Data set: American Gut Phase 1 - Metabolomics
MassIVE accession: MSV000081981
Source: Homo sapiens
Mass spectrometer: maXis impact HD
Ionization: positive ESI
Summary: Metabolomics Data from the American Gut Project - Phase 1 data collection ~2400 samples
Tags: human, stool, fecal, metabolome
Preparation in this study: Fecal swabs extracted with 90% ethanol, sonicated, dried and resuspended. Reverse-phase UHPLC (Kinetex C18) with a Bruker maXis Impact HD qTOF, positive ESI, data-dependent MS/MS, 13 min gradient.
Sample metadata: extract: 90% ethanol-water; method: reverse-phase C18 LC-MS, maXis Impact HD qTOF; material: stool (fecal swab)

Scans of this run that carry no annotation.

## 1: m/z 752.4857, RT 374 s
# | mass/charge | Abund
--- | --- | ---
1 | 89.059 | 15
2 | 124.082 | 14
3 | 133.085 | 35
4 | 227.201 | 54
5 | 228.202 | 48
6 | 229.207 | 27
7 | 359.294 | 30
8 | 551.304 | 32
9 | 748.524 | 21
10 | 749.449 | 59
11 | 749.952 | 53
12 | 750.450 | 24
13 | 752.485 | 1000

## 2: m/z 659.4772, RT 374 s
# | mass/charge | Abund
--- | --- | ---
1 | 89.060 | 63
2 | 133.086 | 69
3 | 177.112 | 24
4 | 227.200 | 1000
5 | 228.203 | 139
6 | 641.447 | 91
7 | 642.449 | 32
8 | 659.477 | 146

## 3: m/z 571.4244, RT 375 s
# | mass/charge | Abund
--- | --- | ---
1 | 89.060 | 40
2 | 133.085 | 45
3 | 227.200 | 1000
4 | 228.204 | 148
5 | 553.395 | 195
6 | 554.398 | 65
7 | 571.425 | 133

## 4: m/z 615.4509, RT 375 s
# | mass/charge | Abund
--- | --- | ---
1 | 89.060 | 45
2 | 133.086 | 51
3 | 227.201 | 1000
4 | 228.204 | 153
5 | 597.422 | 116
6 | 598.425 | 38
7 | 615.451 | 121

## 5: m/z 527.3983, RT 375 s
# | mass/charge | Abund
--- | --- | ---
1 | 89.060 | 32
2 | 133.086 | 34
3 | 227.200 | 1000
4 | 228.204 | 146
5 | 509.368 | 146
6 | 510.372 | 43
7 | 527.397 | 51

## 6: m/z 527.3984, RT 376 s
# | mass/charge | Abund
--- | --- | ---
1 | 89.060 | 29
2 | 133.085 | 38
3 | 227.200 | 1000
4 | 228.204 | 172
5 | 509.368 | 168
6 | 510.372 | 47
7 | 527.399 | 55

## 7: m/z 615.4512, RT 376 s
# | mass/charge | Abund
--- | --- | ---
1 | 89.059 | 46
2 | 133.086 | 55
3 | 177.111 | 22
4 | 227.200 | 1000
5 | 228.204 | 140
6 | 597.421 | 125
7 | 598.424 | 42
8 | 615.450 | 128

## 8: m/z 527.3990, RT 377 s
# | mass/charge | Abund
--- | --- | ---
1 | 89.060 | 31
2 | 133.085 | 41
3 | 227.200 | 1000
4 | 228.204 | 153
5 | 509.368 | 148
6 | 510.371 | 51
7 | 527.398 | 54

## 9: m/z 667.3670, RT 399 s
# | mass/charge | Abund
--- | --- | ---
1 | 321.241 | 114
2 | 325.272 | 99
3 | 367.261 | 110
4 | 405.295 | 69
5 | 427.279 | 171
6 | 487.233 | 64
7 | 487.314 | 104
8 | 547.322 | 85
9 | 548.332 | 81
10 | 605.357 | 59
11 | 607.341 | 254
12 | 664.365 | 79
13 | 665.391 | 175
14 | 667.367 | 1000

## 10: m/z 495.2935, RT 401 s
# | mass/charge | Abund
--- | --- | ---
1 | 117.065 | 23
2 | 135.115 | 32
3 | 163.142 | 21
4 | 166.084 | 27
5 | 197.158 | 25
6 | 201.803 | 21
7 | 209.191 | 31
8 | 325.279 | 28
9 | 375.247 | 70
10 | 435.278 | 75
11 | 436.284 | 27
12 | 473.321 | 25
13 | 493.319 | 87
14 | 495.295 | 1000

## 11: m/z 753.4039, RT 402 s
# | mass/charge | Abund
--- | --- | ---
1 | 89.060 | 105
2 | 325.276 | 165
3 | 453.297 | 110
4 | 513.331 | 109
5 | 573.334 | 212
6 | 633.361 | 155
7 | 634.365 | 86
8 | 693.388 | 286
9 | 749.464 | 387
10 | 750.471 | 455
11 | 751.426 | 224
12 | 751.492 | 302
13 | 751.809 | 112
14 | 753.408 | 1000

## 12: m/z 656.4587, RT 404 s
# | mass/charge | Abund
--- | --- | ---
1 | 87.045 | 138
2 | 102.067 | 69
3 | 109.097 | 53
4 | 119.086 | 64
5 | 133.085 | 165
6 | 159.112 | 80
7 | 177.110 | 69
8 | 227.201 | 1000
9 | 228.205 | 122
10 | 627.572 | 54
11 | 653.293 | 65
12 | 653.386 | 109
13 | 654.381 | 84
14 | 656.463 | 682

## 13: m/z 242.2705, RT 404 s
# | mass/charge | Abund
--- | --- | ---
1 | 78.878 | 151
2 | 85.101 | 1000
3 | 113.134 | 227
4 | 190.957 | 101

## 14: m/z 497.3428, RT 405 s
# | mass/charge | Abund
--- | --- | ---
1 | 87.043 | 83
2 | 102.069 | 69
3 | 117.095 | 59
4 | 133.089 | 93
5 | 233.229 | 69
6 | 255.235 | 64
7 | 315.228 | 58
8 | 375.203 | 80
9 | 375.248 | 268
10 | 415.313 | 55
11 | 435.273 | 213
12 | 436.280 | 81
13 | 495.295 | 1000
14 | 497.345 | 768

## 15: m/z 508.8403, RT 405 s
# | mass/charge | Abund
--- | --- | ---
1 | 89.060 | 104
2 | 109.105 | 54
3 | 117.088 | 77
4 | 123.114 | 61
5 | 133.087 | 83
6 | 221.134 | 44
7 | 227.207 | 68
8 | 228.206 | 48
9 | 255.231 | 1000
10 | 256.234 | 242
11 | 498.344 | 74
12 | 500.260 | 48
13 | 500.337 | 56
14 | 507.302 | 179

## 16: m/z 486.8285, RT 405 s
# | mass/charge | Abund
--- | --- | ---
1 | 89.060 | 58
2 | 133.086 | 64
3 | 137.131 | 39
4 | 144.071 | 41
5 | 163.158 | 48
6 | 197.144 | 49
7 | 212.209 | 56
8 | 233.226 | 78
9 | 255.233 | 1000
10 | 256.241 | 130
11 | 351.287 | 44
12 | 399.231 | 54
13 | 475.504 | 43
14 | 478.298 | 42

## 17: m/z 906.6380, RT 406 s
# | mass/charge | Abund
--- | --- | ---
1 | 89.059 | 48
2 | 133.087 | 63
3 | 134.089 | 21
4 | 255.231 | 1000
5 | 256.234 | 65
6 | 299.261 | 23
7 | 849.415 | 24
8 | 903.558 | 25
9 | 904.499 | 21
10 | 906.641 | 574

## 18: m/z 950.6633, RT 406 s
# | mass/charge | Abund
--- | --- | ---
1 | 87.047 | 32
2 | 89.060 | 33
3 | 133.087 | 113
4 | 161.135 | 20
5 | 171.113 | 26
6 | 177.111 | 38
7 | 255.231 | 1000
8 | 256.236 | 202
9 | 457.296 | 40
10 | 757.407 | 22
11 | 835.449 | 20
12 | 947.572 | 32
13 | 950.664 | 205

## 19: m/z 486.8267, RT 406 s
# | mass/charge | Abund
--- | --- | ---
1 | 133.087 | 46
2 | 135.118 | 42
3 | 166.090 | 106
4 | 177.114 | 50
5 | 177.162 | 74
6 | 199.077 | 44
7 | 212.214 | 41
8 | 233.219 | 43
9 | 245.225 | 52
10 | 255.231 | 1000
11 | 256.238 | 156
12 | 306.667 | 54
13 | 484.561 | 48
14 | 485.309 | 112

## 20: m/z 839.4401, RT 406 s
# | mass/charge | Abund
--- | --- | ---
1 | 89.058 | 54
2 | 479.316 | 71
3 | 539.335 | 69
4 | 599.362 | 62
5 | 659.380 | 148
6 | 717.422 | 75
7 | 719.397 | 76
8 | 777.448 | 92
9 | 779.422 | 265
10 | 780.426 | 75
11 | 835.449 | 72
12 | 836.500 | 64
13 | 837.473 | 291
14 | 839.445 | 1000

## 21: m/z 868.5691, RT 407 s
# | mass/charge | Abund
--- | --- | ---
1 | 89.061 | 33
2 | 133.086 | 31
3 | 183.097 | 15
4 | 255.231 | 62
5 | 256.238 | 48
6 | 257.238 | 17
7 | 361.271 | 14
8 | 807.456 | 19
9 | 864.521 | 14
10 | 864.612 | 98
11 | 865.637 | 44
12 | 866.507 | 20
13 | 866.553 | 28
14 | 868.568 | 1000

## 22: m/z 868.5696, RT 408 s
# | mass/charge | Abund
--- | --- | ---
1 | 87.044 | 22
2 | 89.061 | 26
3 | 177.111 | 25
4 | 255.234 | 115
5 | 256.235 | 101
6 | 257.241 | 26
7 | 509.328 | 14
8 | 639.366 | 28
9 | 640.363 | 16
10 | 749.413 | 14
11 | 864.608 | 67
12 | 865.626 | 26
13 | 866.626 | 16
14 | 868.569 | 1000

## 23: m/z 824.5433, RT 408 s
# | mass/charge | Abund
--- | --- | ---
1 | 89.061 | 15
2 | 133.083 | 13
3 | 255.232 | 71
4 | 256.235 | 75
5 | 257.233 | 16
6 | 595.327 | 27
7 | 820.593 | 73
8 | 821.514 | 12
9 | 821.573 | 28
10 | 821.613 | 18
11 | 824.543 | 1000

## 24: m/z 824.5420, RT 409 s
# | mass/charge | Abund
--- | --- | ---
1 | 133.084 | 14
2 | 255.232 | 80
3 | 256.237 | 55
4 | 257.239 | 27
5 | 595.340 | 25
6 | 596.328 | 15
7 | 820.594 | 66
8 | 821.599 | 35
9 | 824.543 | 1000

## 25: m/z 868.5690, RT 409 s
# | mass/charge | Abund
--- | --- | ---
1 | 89.059 | 17
2 | 119.082 | 15
3 | 133.089 | 16
4 | 177.114 | 30
5 | 255.231 | 108
6 | 256.237 | 56
7 | 257.236 | 24
8 | 639.353 | 25
9 | 758.522 | 16
10 | 779.514 | 16
11 | 864.613 | 66
12 | 865.073 | 14
13 | 865.624 | 40
14 | 868.568 | 1000

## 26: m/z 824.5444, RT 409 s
# | mass/charge | Abund
--- | --- | ---
1 | 89.060 | 15
2 | 133.085 | 17
3 | 255.232 | 87
4 | 256.235 | 61
5 | 257.239 | 24
6 | 595.329 | 29
7 | 596.328 | 15
8 | 820.589 | 55
9 | 821.589 | 28
10 | 822.136 | 14
11 | 822.432 | 14
12 | 822.593 | 15
13 | 824.543 | 1000

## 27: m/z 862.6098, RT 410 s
# | mass/charge | Abund
--- | --- | ---
1 | 89.061 | 51
2 | 133.086 | 77
3 | 177.111 | 30
4 | 178.117 | 27
5 | 255.231 | 1000
6 | 256.233 | 188
7 | 257.235 | 23
8 | 299.257 | 28
9 | 859.506 | 23
10 | 860.530 | 26
11 | 862.610 | 441

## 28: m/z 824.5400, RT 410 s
# | mass/charge | Abund
--- | --- | ---
1 | 87.043 | 14
2 | 133.088 | 28
3 | 255.229 | 93
4 | 256.238 | 52
5 | 448.895 | 14
6 | 595.337 | 19
7 | 764.391 | 18
8 | 820.467 | 14
9 | 820.587 | 69
10 | 821.518 | 26
11 | 821.581 | 33
12 | 822.509 | 16
13 | 822.580 | 14
14 | 824.545 | 1000

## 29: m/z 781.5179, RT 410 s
# | mass/charge | Abund
--- | --- | ---
1 | 779.513 | 1000
2 | 781.518 | 103

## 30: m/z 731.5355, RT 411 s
# | mass/charge | Abund
--- | --- | ---
1 | 89.060 | 60
2 | 133.086 | 61
3 | 177.112 | 30
4 | 255.232 | 1000
5 | 256.235 | 167
6 | 257.240 | 24
7 | 713.503 | 111
8 | 714.511 | 38
9 | 731.534 | 278

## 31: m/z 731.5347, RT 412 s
# | mass/charge | Abund
--- | --- | ---
1 | 89.060 | 60
2 | 133.086 | 63
3 | 177.112 | 22
4 | 255.232 | 1000
5 | 256.236 | 167
6 | 713.507 | 58
7 | 731.534 | 156

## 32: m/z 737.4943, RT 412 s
# | mass/charge | Abund
--- | --- | ---
1 | 735.488 | 1000
2 | 737.495 | 117

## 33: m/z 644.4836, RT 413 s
# | mass/charge | Abund
--- | --- | ---
1 | 89.060 | 38
2 | 133.086 | 50
3 | 255.232 | 1000
4 | 256.235 | 181
5 | 625.453 | 104
6 | 626.457 | 37
7 | 642.480 | 392
8 | 644.487 | 28

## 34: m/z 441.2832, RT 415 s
# | mass/charge | Abund
--- | --- | ---
1 | 81.070 | 13
2 | 87.046 | 14
3 | 125.085 | 22
4 | 187.054 | 16
5 | 239.148 | 22
6 | 255.230 | 12
7 | 263.264 | 14
8 | 340.984 | 13
9 | 384.288 | 13
10 | 398.869 | 12
11 | 401.208 | 14
12 | 427.496 | 12
13 | 439.265 | 13
14 | 441.282 | 1000

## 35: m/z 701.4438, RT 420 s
# | mass/charge | Abund
--- | --- | ---
1 | 95.088 | 43
2 | 125.094 | 54
3 | 171.140 | 42
4 | 184.071 | 65
5 | 199.135 | 140
6 | 215.124 | 56
7 | 385.310 | 54
8 | 419.268 | 40
9 | 547.318 | 53
10 | 563.301 | 63
11 | 563.384 | 41
12 | 564.545 | 38
13 | 651.461 | 40
14 | 701.445 | 1000

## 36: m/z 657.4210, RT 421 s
# | mass/charge | Abund
--- | --- | ---
1 | 91.055 | 44
2 | 107.072 | 58
3 | 185.129 | 56
4 | 199.133 | 99
5 | 227.200 | 129
6 | 419.320 | 49
7 | 447.292 | 50
8 | 482.285 | 46
9 | 491.510 | 42
10 | 503.283 | 70
11 | 635.407 | 54
12 | 655.082 | 63
13 | 655.426 | 67
14 | 657.420 | 1000

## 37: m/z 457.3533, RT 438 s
# | mass/charge | Abund
--- | --- | ---
1 | 148.902 | 44
2 | 149.092 | 38
3 | 152.951 | 59
4 | 161.135 | 53
5 | 184.083 | 45
6 | 203.104 | 34
7 | 240.777 | 42
8 | 289.251 | 48
9 | 309.181 | 45
10 | 335.296 | 90
11 | 341.163 | 39
12 | 413.350 | 39
13 | 455.344 | 62
14 | 457.348 | 1000

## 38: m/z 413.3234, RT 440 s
# | mass/charge | Abund
--- | --- | ---
1 | 109.100 | 49
2 | 147.110 | 68
3 | 191.176 | 53
4 | 269.214 | 49
5 | 279.746 | 68
6 | 299.275 | 73
7 | 371.176 | 53
8 | 373.779 | 53
9 | 411.196 | 46
10 | 413.321 | 1000

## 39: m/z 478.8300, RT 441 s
# | mass/charge | Abund
--- | --- | ---
1 | 89.060 | 145
2 | 133.084 | 109
3 | 177.091 | 63
4 | 177.113 | 93
5 | 188.099 | 62
6 | 219.120 | 48
7 | 239.236 | 49
8 | 242.173 | 49
9 | 283.263 | 1000
10 | 284.269 | 56
11 | 330.247 | 45
12 | 345.197 | 45
13 | 439.122 | 49
14 | 476.787 | 47

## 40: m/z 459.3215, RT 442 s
# | mass/charge | Abund
--- | --- | ---
1 | 80.948 | 158
2 | 87.042 | 82
3 | 89.059 | 136
4 | 107.089 | 66
5 | 133.083 | 117
6 | 134.089 | 148
7 | 177.113 | 136
8 | 221.149 | 78
9 | 283.222 | 64
10 | 283.263 | 1000
11 | 284.263 | 97
12 | 285.264 | 68
13 | 403.282 | 68
14 | 457.353 | 123

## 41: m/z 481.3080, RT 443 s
# | mass/charge | Abund
--- | --- | ---
1 | 85.101 | 35
2 | 89.062 | 69
3 | 90.065 | 34
4 | 133.085 | 78
5 | 163.859 | 27
6 | 177.114 | 35
7 | 239.236 | 35
8 | 283.189 | 25
9 | 283.263 | 576
10 | 284.267 | 117
11 | 351.200 | 25
12 | 436.753 | 27
13 | 478.827 | 34
14 | 481.309 | 1000

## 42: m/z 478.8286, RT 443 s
# | mass/charge | Abund
--- | --- | ---
1 | 85.092 | 55
2 | 89.058 | 101
3 | 95.086 | 91
4 | 133.089 | 80
5 | 146.099 | 55
6 | 195.907 | 57
7 | 223.171 | 55
8 | 239.233 | 157
9 | 283.262 | 1000
10 | 284.265 | 276
11 | 297.084 | 55
12 | 300.219 | 62
13 | 364.169 | 62
14 | 476.419 | 64

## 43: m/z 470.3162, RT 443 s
# | mass/charge | Abund
--- | --- | ---
1 | 89.058 | 205
2 | 199.125 | 135
3 | 220.118 | 135
4 | 239.196 | 148
5 | 255.227 | 127
6 | 283.264 | 1000
7 | 284.266 | 306
8 | 289.162 | 118
9 | 351.195 | 140
10 | 450.360 | 140
11 | 468.288 | 122
12 | 468.369 | 336
13 | 468.429 | 127
14 | 468.536 | 223

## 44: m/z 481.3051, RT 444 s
# | mass/charge | Abund
--- | --- | ---
1 | 85.102 | 36
2 | 89.058 | 114
3 | 133.085 | 85
4 | 139.150 | 34
5 | 166.088 | 40
6 | 177.114 | 81
7 | 210.110 | 34
8 | 254.149 | 33
9 | 283.261 | 767
10 | 284.266 | 99
11 | 319.258 | 37
12 | 478.825 | 56
13 | 479.355 | 34
14 | 481.308 | 1000

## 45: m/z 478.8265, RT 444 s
# | mass/charge | Abund
--- | --- | ---
1 | 89.061 | 151
2 | 95.089 | 97
3 | 116.063 | 117
4 | 142.117 | 91
5 | 178.104 | 94
6 | 188.103 | 100
7 | 239.240 | 111
8 | 283.264 | 1000
9 | 284.262 | 328
10 | 285.265 | 125
11 | 459.283 | 100
12 | 470.298 | 103
13 | 470.329 | 131
14 | 476.344 | 103

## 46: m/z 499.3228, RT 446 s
# | mass/charge | Abund
--- | --- | ---
1 | 113.059 | 77
2 | 144.080 | 69
3 | 192.908 | 61
4 | 207.789 | 77
5 | 256.236 | 65
6 | 261.261 | 100
7 | 279.205 | 59
8 | 281.292 | 65
9 | 373.266 | 96
10 | 496.354 | 77
11 | 497.211 | 77
12 | 497.293 | 86
13 | 497.440 | 69
14 | 499.324 | 1000

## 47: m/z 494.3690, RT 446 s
# | mass/charge | Abund
--- | --- | ---
1 | 97.062 | 417
2 | 124.078 | 405
3 | 133.089 | 524
4 | 147.101 | 381
5 | 161.120 | 441
6 | 174.136 | 333
7 | 177.065 | 464
8 | 205.107 | 321
9 | 255.225 | 1000
10 | 283.261 | 298
11 | 284.264 | 333
12 | 309.274 | 405
13 | 374.184 | 309
14 | 392.009 | 286

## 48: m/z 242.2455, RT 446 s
# | mass/charge | Abund
--- | --- | ---
1 | 85.102 | 1000
2 | 91.064 | 216
3 | 159.974 | 273
4 | 184.887 | 205
5 | 187.015 | 273
6 | 242.249 | 716

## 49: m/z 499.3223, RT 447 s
# | mass/charge | Abund
--- | --- | ---
1 | 89.060 | 70
2 | 111.116 | 51
3 | 117.092 | 49
4 | 137.133 | 58
5 | 177.112 | 81
6 | 184.889 | 55
7 | 210.118 | 84
8 | 235.172 | 51
9 | 263.191 | 63
10 | 371.232 | 52
11 | 372.750 | 58
12 | 441.306 | 54
13 | 485.357 | 49
14 | 499.329 | 1000

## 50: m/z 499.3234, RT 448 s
# | mass/charge | Abund
--- | --- | ---
1 | 87.042 | 100
2 | 120.960 | 100
3 | 133.084 | 100
4 | 133.104 | 117
5 | 166.092 | 120
6 | 169.195 | 97
7 | 177.155 | 95
8 | 257.909 | 128
9 | 265.173 | 148
10 | 298.742 | 103
11 | 345.252 | 97
12 | 370.389 | 100
13 | 496.571 | 150
14 | 499.326 | 1000

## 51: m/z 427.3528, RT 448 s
# | mass/charge | Abund
--- | --- | ---
1 | 149.130 | 88
2 | 152.153 | 70
3 | 156.098 | 111
4 | 163.108 | 85
5 | 165.094 | 190
6 | 181.119 | 73
7 | 186.077 | 64
8 | 303.823 | 79
9 | 315.123 | 58
10 | 336.322 | 96
11 | 354.337 | 61
12 | 360.022 | 58
13 | 391.978 | 61
14 | 425.289 | 1000

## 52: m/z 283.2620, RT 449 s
# | mass/charge | Abund
--- | --- | ---
1 | 83.088 | 76
2 | 95.087 | 101
3 | 144.139 | 69
4 | 153.120 | 59
5 | 200.174 | 52
6 | 242.249 | 65
7 | 283.260 | 1000

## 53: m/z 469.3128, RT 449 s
# | mass/charge | Abund
--- | --- | ---
1 | 81.069 | 15
2 | 89.061 | 27
3 | 171.113 | 15
4 | 205.096 | 17
5 | 231.081 | 36
6 | 285.267 | 14
7 | 309.283 | 21
8 | 411.312 | 23
9 | 412.297 | 15
10 | 421.356 | 21
11 | 466.532 | 104
12 | 467.227 | 17
13 | 467.545 | 44
14 | 469.314 | 1000

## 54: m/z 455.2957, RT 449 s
# | mass/charge | Abund
--- | --- | ---
1 | 151.113 | 66
2 | 203.937 | 73
3 | 257.234 | 110
4 | 301.175 | 66
5 | 320.307 | 103
6 | 393.171 | 96
7 | 455.299 | 1000

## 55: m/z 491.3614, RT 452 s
# | mass/charge | Abund
--- | --- | ---
1 | 103.037 | 39
2 | 175.147 | 49
3 | 177.112 | 53
4 | 222.075 | 44
5 | 255.229 | 49
6 | 283.174 | 50
7 | 283.207 | 42
8 | 283.262 | 1000
9 | 284.268 | 112
10 | 285.261 | 53
11 | 352.210 | 42
12 | 373.773 | 39
13 | 400.760 | 55
14 | 421.160 | 40

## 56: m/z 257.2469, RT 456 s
# | mass/charge | Abund
--- | --- | ---
1 | 85.105 | 136
2 | 86.104 | 94
3 | 87.078 | 117
4 | 89.059 | 97
5 | 95.086 | 117
6 | 97.065 | 113
7 | 97.100 | 172
8 | 98.106 | 97
9 | 103.074 | 207
10 | 123.114 | 100
11 | 129.087 | 100
12 | 173.161 | 120
13 | 187.168 | 91
14 | 257.250 | 1000

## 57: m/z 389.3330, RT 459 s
# | mass/charge | Abund
--- | --- | ---
1 | 109.093 | 80
2 | 133.088 | 132
3 | 279.959 | 80
4 | 282.324 | 49
5 | 282.821 | 55
6 | 283.263 | 1000
7 | 284.233 | 58
8 | 284.268 | 331
9 | 325.233 | 64
10 | 387.240 | 68

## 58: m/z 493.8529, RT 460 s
# | mass/charge | Abund
--- | --- | ---
1 | 89.061 | 236
2 | 124.080 | 57
3 | 133.083 | 116
4 | 155.084 | 50
5 | 166.089 | 46
6 | 283.262 | 1000
7 | 284.264 | 100
8 | 384.245 | 46
9 | 476.549 | 47
10 | 477.374 | 77
11 | 478.380 | 60
12 | 482.266 | 47
13 | 485.337 | 132
14 | 485.844 | 57

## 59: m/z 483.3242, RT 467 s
# | mass/charge | Abund
--- | --- | ---
1 | 149.118 | 46
2 | 151.071 | 40
3 | 166.085 | 60
4 | 227.200 | 31
5 | 256.263 | 33
6 | 359.214 | 39
7 | 427.319 | 40
8 | 466.322 | 54
9 | 480.557 | 59
10 | 480.840 | 35
11 | 481.108 | 40
12 | 481.273 | 66
13 | 481.347 | 1000
14 | 483.329 | 269

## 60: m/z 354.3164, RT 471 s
# | mass/charge | Abund
--- | --- | ---
1 | 79.019 | 104
2 | 85.068 | 131
3 | 97.099 | 107
4 | 103.059 | 107
5 | 117.073 | 246
6 | 121.066 | 121
7 | 132.914 | 163
8 | 173.137 | 121
9 | 295.281 | 135
10 | 313.286 | 349
11 | 331.302 | 869
12 | 332.315 | 183
13 | 349.314 | 125
14 | 354.321 | 1000

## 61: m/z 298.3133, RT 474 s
# | mass/charge | Abund
--- | --- | ---
1 | 116.109 | 79
2 | 208.215 | 70
3 | 255.151 | 106
4 | 256.258 | 448
5 | 283.284 | 70
6 | 298.310 | 1000

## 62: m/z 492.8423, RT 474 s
# | mass/charge | Abund
--- | --- | ---
1 | 80.053 | 90
2 | 87.045 | 249
3 | 89.061 | 173
4 | 133.084 | 159
5 | 137.183 | 85
6 | 155.092 | 110
7 | 171.135 | 159
8 | 177.110 | 118
9 | 183.177 | 99
10 | 188.104 | 104
11 | 267.270 | 189
12 | 311.296 | 1000
13 | 312.294 | 211
14 | 472.724 | 129

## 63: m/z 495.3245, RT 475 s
# | mass/charge | Abund
--- | --- | ---
1 | 89.061 | 93
2 | 131.073 | 39
3 | 133.085 | 99
4 | 177.112 | 39
5 | 188.104 | 31
6 | 221.135 | 53
7 | 229.926 | 30
8 | 311.295 | 535
9 | 312.295 | 78
10 | 351.201 | 38
11 | 475.406 | 35
12 | 492.322 | 34
13 | 493.361 | 30
14 | 495.322 | 1000

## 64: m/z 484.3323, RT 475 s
# | mass/charge | Abund
--- | --- | ---
1 | 89.064 | 330
2 | 95.086 | 271
3 | 109.104 | 229
4 | 144.076 | 378
5 | 155.100 | 181
6 | 166.092 | 186
7 | 177.113 | 213
8 | 228.226 | 176
9 | 267.264 | 213
10 | 311.295 | 1000
11 | 465.393 | 207
12 | 481.323 | 239
13 | 481.346 | 261
14 | 482.512 | 176

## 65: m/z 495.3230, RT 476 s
# | mass/charge | Abund
--- | --- | ---
1 | 89.061 | 25
2 | 133.084 | 32
3 | 144.073 | 20
4 | 157.127 | 20
5 | 177.112 | 26
6 | 210.120 | 19
7 | 227.193 | 21
8 | 267.263 | 31
9 | 305.156 | 17
10 | 311.295 | 324
11 | 312.300 | 55
12 | 463.227 | 18
13 | 493.357 | 23
14 | 495.324 | 1000

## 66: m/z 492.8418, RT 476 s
# | mass/charge | Abund
--- | --- | ---
1 | 98.986 | 75
2 | 128.042 | 72
3 | 155.097 | 82
4 | 164.109 | 86
5 | 177.112 | 96
6 | 237.216 | 72
7 | 254.210 | 84
8 | 297.278 | 84
9 | 310.900 | 70
10 | 311.294 | 1000
11 | 312.296 | 103
12 | 469.313 | 70
13 | 473.287 | 89
14 | 481.275 | 72

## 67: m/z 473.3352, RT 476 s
# | mass/charge | Abund
--- | --- | ---
1 | 115.115 | 75
2 | 131.070 | 75
3 | 133.087 | 128
4 | 162.911 | 117
5 | 204.128 | 71
6 | 215.141 | 69
7 | 267.290 | 66
8 | 311.295 | 1000
9 | 324.326 | 91
10 | 334.231 | 73
11 | 345.152 | 73
12 | 401.225 | 71
13 | 437.201 | 71
14 | 471.331 | 126

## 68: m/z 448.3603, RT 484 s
# | mass/charge | Abund
--- | --- | ---
1 | 203.173 | 58
2 | 218.023 | 82
3 | 219.134 | 58
4 | 239.150 | 56
5 | 261.885 | 73
6 | 311.241 | 79
7 | 311.294 | 1000
8 | 312.297 | 324
9 | 313.252 | 64
10 | 360.025 | 70
11 | 431.330 | 64
12 | 432.329 | 102
13 | 433.239 | 58
14 | 445.250 | 67

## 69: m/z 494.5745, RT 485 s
# | mass/charge | Abund
--- | --- | ---
1 | 85.107 | 50
2 | 89.059 | 88
3 | 115.113 | 36
4 | 187.058 | 50
5 | 191.094 | 53
6 | 219.210 | 39
7 | 255.127 | 46
8 | 266.156 | 60
9 | 309.802 | 38
10 | 311.295 | 923
11 | 312.298 | 53
12 | 324.815 | 53
13 | 378.262 | 39
14 | 494.568 | 1000

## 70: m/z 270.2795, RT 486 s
# | mass/charge | Abund
--- | --- | ---
1 | 153.124 | 71
2 | 226.252 | 61
3 | 270.281 | 1000

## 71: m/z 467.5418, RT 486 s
# | mass/charge | Abund
--- | --- | ---
1 | 117.089 | 682
2 | 250.011 | 386
3 | 262.110 | 432
4 | 289.286 | 523
5 | 308.979 | 454
6 | 423.317 | 614
7 | 453.213 | 1000
8 | 465.133 | 386
9 | 465.336 | 386

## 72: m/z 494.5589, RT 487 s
# | mass/charge | Abund
--- | --- | ---
1 | 213.157 | 42
2 | 234.227 | 25
3 | 242.292 | 29
4 | 311.297 | 263
5 | 312.296 | 155
6 | 313.251 | 42
7 | 313.295 | 30
8 | 315.130 | 28
9 | 317.174 | 25
10 | 318.943 | 32
11 | 478.529 | 43
12 | 492.299 | 29
13 | 492.557 | 25
14 | 494.566 | 1000

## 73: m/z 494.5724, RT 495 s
# | mass/charge | Abund
--- | --- | ---
1 | 89.059 | 26
2 | 99.115 | 17
3 | 113.061 | 17
4 | 153.161 | 19
5 | 155.100 | 22
6 | 221.137 | 19
7 | 433.324 | 26
8 | 454.343 | 19
9 | 484.337 | 22
10 | 488.731 | 27
11 | 491.381 | 22
12 | 492.335 | 25
13 | 492.550 | 23
14 | 494.567 | 1000

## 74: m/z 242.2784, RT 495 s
# | mass/charge | Abund
--- | --- | ---
1 | 85.103 | 1000
2 | 86.104 | 310
3 | 129.056 | 448
4 | 137.099 | 230
5 | 205.121 | 414
6 | 207.039 | 253

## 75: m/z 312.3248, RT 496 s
# | mass/charge | Abund
--- | --- | ---
1 | 77.008 | 60
2 | 84.909 | 62
3 | 101.058 | 63
4 | 125.134 | 42
5 | 130.083 | 46
6 | 211.052 | 79
7 | 237.107 | 50
8 | 269.291 | 83
9 | 270.283 | 58
10 | 270.321 | 63
11 | 277.250 | 56
12 | 291.983 | 65
13 | 310.314 | 52
14 | 312.329 | 1000

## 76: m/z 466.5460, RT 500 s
# | mass/charge | Abund
--- | --- | ---
1 | 89.062 | 865
2 | 126.024 | 622
3 | 133.083 | 703
4 | 153.122 | 676
5 | 161.131 | 730
6 | 246.208 | 838
7 | 297.086 | 757
8 | 339.326 | 703
9 | 384.226 | 595
10 | 392.977 | 811
11 | 407.247 | 946
12 | 421.341 | 1000
13 | 447.321 | 730
14 | 464.232 | 703

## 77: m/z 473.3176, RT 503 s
# | mass/charge | Abund
--- | --- | ---
1 | 173.035 | 53
2 | 249.067 | 553
3 | 250.073 | 126
4 | 291.799 | 56
5 | 305.129 | 607
6 | 306.125 | 67
7 | 307.140 | 57
8 | 311.291 | 70
9 | 361.193 | 1000
10 | 362.193 | 170
11 | 417.255 | 523
12 | 418.261 | 57
13 | 471.327 | 206
14 | 473.321 | 649

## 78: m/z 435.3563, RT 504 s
# | mass/charge | Abund
--- | --- | ---
1 | 98.984 | 1000
2 | 116.994 | 254
3 | 119.070 | 94
4 | 156.178 | 75
5 | 175.130 | 78
6 | 191.111 | 150
7 | 214.984 | 78
8 | 230.003 | 147
9 | 247.014 | 124
10 | 248.012 | 98
11 | 267.171 | 130
12 | 312.302 | 88
13 | 379.202 | 85
14 | 433.295 | 251

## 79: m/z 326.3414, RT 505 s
# | mass/charge | Abund
--- | --- | ---
1 | 84.078 | 110
2 | 85.104 | 98
3 | 89.059 | 65
4 | 251.192 | 53
5 | 266.284 | 74
6 | 267.185 | 65
7 | 282.275 | 68
8 | 282.307 | 56
9 | 284.298 | 356
10 | 285.296 | 329
11 | 293.277 | 56
12 | 308.269 | 62
13 | 324.221 | 95
14 | 326.338 | 1000

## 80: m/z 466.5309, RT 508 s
# | mass/charge | Abund
--- | --- | ---
1 | 87.047 | 24
2 | 121.065 | 23
3 | 133.086 | 54
4 | 154.084 | 26
5 | 175.141 | 26
6 | 183.172 | 24
7 | 199.039 | 28
8 | 252.880 | 23
9 | 267.269 | 26
10 | 300.071 | 35
11 | 355.234 | 27
12 | 373.839 | 23
13 | 464.449 | 30
14 | 466.535 | 1000

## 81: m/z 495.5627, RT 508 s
# | mass/charge | Abund
--- | --- | ---
1 | 83.086 | 456
2 | 98.986 | 1000
3 | 162.907 | 609
4 | 164.881 | 500
5 | 173.020 | 760
6 | 173.123 | 826
7 | 221.225 | 587
8 | 237.982 | 609
9 | 256.162 | 478
10 | 283.261 | 543
11 | 296.111 | 587
12 | 433.342 | 587
13 | 493.354 | 826
14 | 494.024 | 652

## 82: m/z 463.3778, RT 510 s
# | mass/charge | Abund
--- | --- | ---
1 | 89.053 | 698
2 | 163.908 | 604
3 | 167.053 | 717
4 | 223.063 | 830
5 | 227.125 | 472
6 | 228.206 | 585
7 | 246.002 | 698
8 | 262.243 | 566
9 | 305.204 | 509
10 | 311.295 | 830
11 | 438.838 | 566
12 | 443.418 | 528
13 | 460.948 | 604
14 | 463.373 | 1000

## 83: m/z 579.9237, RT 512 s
# | mass/charge | Abund
--- | --- | ---
1 | 115.111 | 1000
2 | 185.132 | 855
3 | 214.150 | 422
4 | 233.177 | 478
5 | 262.260 | 567
6 | 264.281 | 378
7 | 272.204 | 378
8 | 302.219 | 400
9 | 308.289 | 478
10 | 311.292 | 544
11 | 335.247 | 378
12 | 341.180 | 400
13 | 357.364 | 467
14 | 373.314 | 400

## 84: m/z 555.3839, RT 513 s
# | mass/charge | Abund
--- | --- | ---
1 | 87.046 | 91
2 | 135.108 | 50
3 | 175.133 | 53
4 | 203.135 | 47
5 | 301.296 | 60
6 | 345.354 | 52
7 | 355.034 | 50
8 | 372.098 | 50
9 | 429.306 | 49
10 | 499.184 | 52
11 | 536.558 | 65
12 | 553.352 | 49
13 | 553.488 | 53
14 | 555.390 | 1000

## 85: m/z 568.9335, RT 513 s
# | mass/charge | Abund
--- | --- | ---
1 | 115.110 | 1000
2 | 116.114 | 311
3 | 117.090 | 563
4 | 173.154 | 359
5 | 175.133 | 330
6 | 184.163 | 223
7 | 214.155 | 422
8 | 233.175 | 325
9 | 275.110 | 384
10 | 282.283 | 811
11 | 310.315 | 427
12 | 311.316 | 257
13 | 430.291 | 223
14 | 565.573 | 267

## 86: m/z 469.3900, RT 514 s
# | mass/charge | Abund
--- | --- | ---
1 | 159.113 | 35
2 | 187.037 | 49
3 | 249.127 | 33
4 | 329.670 | 33
5 | 381.308 | 37
6 | 407.237 | 33
7 | 421.353 | 29
8 | 464.815 | 38
9 | 466.411 | 46
10 | 466.537 | 1000
11 | 467.261 | 34
12 | 467.332 | 180
13 | 467.539 | 648
14 | 469.386 | 500

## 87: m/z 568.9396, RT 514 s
# | mass/charge | Abund
--- | --- | ---
1 | 81.031 | 468
2 | 86.058 | 340
3 | 115.110 | 1000
4 | 117.090 | 327
5 | 151.153 | 289
6 | 173.151 | 949
7 | 185.131 | 526
8 | 186.950 | 359
9 | 275.107 | 289
10 | 310.306 | 648
11 | 311.308 | 327
12 | 543.373 | 321
13 | 566.407 | 289
14 | 566.558 | 500

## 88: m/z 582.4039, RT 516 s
# | mass/charge | Abund
--- | --- | ---
1 | 99.081 | 68
2 | 115.074 | 90
3 | 115.116 | 71
4 | 117.094 | 95
5 | 125.129 | 62
6 | 133.085 | 104
7 | 157.121 | 62
8 | 173.155 | 114
9 | 255.234 | 71
10 | 272.701 | 70
11 | 388.277 | 93
12 | 579.922 | 79
13 | 580.436 | 92
14 | 582.405 | 1000

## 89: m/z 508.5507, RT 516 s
# | mass/charge | Abund
--- | --- | ---
1 | 115.070 | 15
2 | 175.128 | 15
3 | 179.105 | 16
4 | 233.174 | 23
5 | 256.266 | 114
6 | 257.266 | 15
7 | 284.301 | 28
8 | 291.227 | 19
9 | 299.285 | 15
10 | 311.289 | 15
11 | 312.326 | 17
12 | 355.312 | 15
13 | 505.346 | 35
14 | 508.546 | 1000

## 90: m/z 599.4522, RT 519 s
# | mass/charge | Abund
--- | --- | ---
1 | 87.045 | 109
2 | 117.091 | 40
3 | 130.089 | 31
4 | 133.083 | 39
5 | 137.051 | 38
6 | 184.076 | 39
7 | 199.164 | 37
8 | 203.124 | 63
9 | 212.105 | 33
10 | 215.152 | 48
11 | 227.199 | 98
12 | 596.426 | 38
13 | 597.430 | 50
14 | 599.454 | 1000

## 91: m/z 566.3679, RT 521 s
# | mass/charge | Abund
--- | --- | ---
1 | 117.053 | 112
2 | 199.170 | 96
3 | 227.202 | 333
4 | 228.213 | 119
5 | 282.280 | 475
6 | 290.165 | 96
7 | 300.290 | 96
8 | 310.307 | 786
9 | 311.304 | 106
10 | 383.767 | 96
11 | 508.419 | 96
12 | 563.326 | 92
13 | 564.383 | 122
14 | 566.371 | 1000
